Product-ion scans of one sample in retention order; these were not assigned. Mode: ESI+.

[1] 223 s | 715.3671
84.959 ... 5
249.090 ... 5
267.103 ... 6
285.112 ... 4
295.096 ... 100
296.100 ... 14
313.107 ... 93
314.111 ... 13
331.117 ... 41
332.123 ... 6
505.232 ... 64
506.236 ... 17
523.243 ... 16
524.244 ... 4

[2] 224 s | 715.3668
84.959 ... 5
249.091 ... 6
267.102 ... 7
295.095 ... 100
296.098 ... 15
313.106 ... 98
314.109 ... 14
331.117 ... 43
332.121 ... 6
505.231 ... 66
506.234 ... 18
507.240 ... 3
523.243 ... 23
524.247 ... 5

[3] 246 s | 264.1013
70.064 ... 44
120.080 ... 57
142.041 ... 38
199.063 ... 39
219.094 ... 100

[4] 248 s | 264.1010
91.054 ... 43
120.080 ... 38
151.045 ... 41
160.052 ... 51
219.091 ... 100

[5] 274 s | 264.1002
91.053 ... 24
120.079 ... 17
138.056 ... 11
142.040 ... 14
151.046 ... 13
160.051 ... 17
169.004 ... 10
169.056 ... 11
182.049 ... 18
190.057 ... 14
199.062 ... 25
217.076 ... 12
262.096 ... 22
264.101 ... 100

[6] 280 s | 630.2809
264.101 ... 100
265.104 ... 6
386.161 ... 24
386.663 ... 11
387.164 ... 3

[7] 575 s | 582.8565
376.258 ... 3
395.233 ... 100
395.734 ... 54
396.234 ... 12
404.238 ... 52
404.739 ... 25
405.241 ... 7
582.857 ... 56

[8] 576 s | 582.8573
376.258 ... 3
395.233 ... 100
395.734 ... 52
396.236 ... 10
404.239 ... 50
404.740 ... 25
405.242 ... 6
582.859 ... 62

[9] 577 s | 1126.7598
376.259 ... 100
377.263 ... 20
378.264 ... 3
394.272 ... 3
751.509 ... 23
752.513 ... 11
753.512 ... 2

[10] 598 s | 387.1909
71.048 ... 3
83.048 ... 9
101.058 ... 6
119.049 ... 9
147.115 ... 4
175.015 ... 100
176.018 ... 8
227.047 ... 4
231.076 ... 7
275.067 ... 6
331.129 ... 55
332.134 ... 8
387.192 ... 39

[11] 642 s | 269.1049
83.085 ... 5
84.959 ... 11
226.252 ... 100

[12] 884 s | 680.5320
115.086 ... 4
231.143 ... 7
350.258 ... 34
350.760 ... 14
351.262 ... 4
353.266 ... 100
354.269 ... 16
515.395 ... 14
515.897 ... 10
516.399 ... 3

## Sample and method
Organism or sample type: Burkholderia
Instrument: impact
Sample: time: 48 h; strain: Burkholderia dolosa AU0645; medium: LB; extract: ethyl acetate
Data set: Burkholderia trimethoprim LB
Tags: Burkholderia, Trimethoprim
